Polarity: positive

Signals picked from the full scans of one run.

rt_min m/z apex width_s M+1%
0.72 522.384 1.9e5 9 -
0.72 518.423 1.1e5 9 -
0.72 521.494 1.1e5 9 -
0.72 533.235 1.0e5 9 -
0.72 504.290 1.0e5 9 -
0.72 541.313 9.5e4 9 -
0.72 544.456 8.7e4 9 -
0.72 535.288 8.6e4 9 -
0.72 538.163 7.7e4 9 -
0.72 533.204 7.5e4 9 -
0.72 522.488 7.5e4 9 -
0.73 529.408 2.4e5 9 -
0.73 539.883 2.2e5 9 -
0.73 509.224 1.2e5 9 -
0.73 547.505 1.0e5 5 -
0.73 520.581 1.0e5 9 -
0.73 510.347 9.9e4 9 -
0.73 534.886 9.2e4 9 -
0.73 535.921 8.3e4 9 -
0.73 522.438 7.3e4 9 -
0.73 506.361 7.3e4 9 -
0.75 529.459 2.1e5 9 -
0.75 524.307 1.6e5 9 -
0.75 527.248 1.3e5 9 -
0.75 502.256 1.1e5 6 -
0.75 513.189 9.4e4 9 -
0.75 533.149 7.9e4 9 -
0.75 508.991 7.7e4 9 -
0.76 521.308 1.5e5 9 -
0.76 518.320 1.1e5 9 -
0.76 519.489 1.1e5 9 -
0.76 505.891 7.5e4 9 -
0.77 538.881 8.0e5 9 -
0.77 520.511 1.7e5 9 -
0.77 522.418 1.4e5 9 -
0.77 538.917 1.1e5 9 -
0.77 543.806 9.1e4 9 -
0.77 530.234 8.6e4 9 -
0.77 523.934 8.5e4 9 -
0.77 541.389 8.5e4 9 -
